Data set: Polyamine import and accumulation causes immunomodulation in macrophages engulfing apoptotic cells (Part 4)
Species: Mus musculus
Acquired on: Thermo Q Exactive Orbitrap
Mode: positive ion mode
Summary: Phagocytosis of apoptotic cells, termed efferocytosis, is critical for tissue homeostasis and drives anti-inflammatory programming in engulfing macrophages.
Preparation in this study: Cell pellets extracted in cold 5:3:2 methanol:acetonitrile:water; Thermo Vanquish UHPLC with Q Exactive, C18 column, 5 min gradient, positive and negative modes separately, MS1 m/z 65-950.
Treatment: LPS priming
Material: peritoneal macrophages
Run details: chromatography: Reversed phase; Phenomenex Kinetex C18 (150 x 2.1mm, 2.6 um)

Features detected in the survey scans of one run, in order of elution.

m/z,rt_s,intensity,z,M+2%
191.001,285,7.9e4,-,-
140.071,285,6.2e4,-,-
197.153,285,6.0e4,-,-
113.961,286,1.7e5,-,-
129.055,286,7.1e4,-,-
129.102,286,6.3e4,-,-
145.097,286,6.2e4,-,-
100.059,286,5.3e4,-,-
182.977,286,1.7e5,-,-
105.017,286,7.0e4,-,-
111.044,287,6.7e4,-,-
91.524,287,6.6e4,-,-
115.519,287,6.4e4,-,-
97.065,287,6.3e4,-,-
170.488,287,6.0e4,-,-
275.888,287,5.3e4,-,-
90.009,288,1.4e5,-,-
82.023,288,8.2e4,-,-
153.127,288,7.3e4,-,-
183.981,288,6.7e4,-,-
128.971,288,6.2e4,-,-
289.926,288,5.8e4,-,-
117.074,288,5.5e4,-,-
140.070,289,5.5e4,-,-
197.153,289,5.0e4,-,-
90.009,290,1.2e5,-,-
90.529,290,6.7e4,-,-
102.038,290,5.3e4,-,-
182.996,290,6.8e4,-,-
110.025,290,6.4e4,-,-
85.048,290,6.0e4,-,-
113.035,291,6.5e4,-,-
107.951,291,6.0e4,-,-
166.943,291,5.1e4,-,-
226.011,291,6.8e4,-,-
186.112,291,5.8e4,-,-
119.957,291,5.8e4,-,-
195.138,291,5.6e4,-,-
117.103,291,5.2e4,-,-
114.022,292,1.0e5,-,-
109.065,292,5.2e4,-,-
108.537,292,8.5e4,-,-
209.153,293,6.8e4,-,-
89.009,293,5.7e4,-,-
179.493,293,7.3e4,-,-
163.039,293,4.8e4,-,-
137.071,293,4.4e4,-,-
90.009,294,1.1e5,-,-
88.525,294,6.8e4,-,-
113.024,294,4.6e4,-,-
172.985,294,4.8e4,-,-
182.950,295,5.1e4,-,-
129.054,296,6.5e4,-,-
91.524,296,7.4e4,-,-
182.996,296,6.2e4,-,-
97.065,296,5.8e4,-,-
82.066,297,5.9e4,-,-
217.154,297,5.0e4,-,-
147.990,298,4.8e4,-,-
113.961,298,8.5e4,-,-
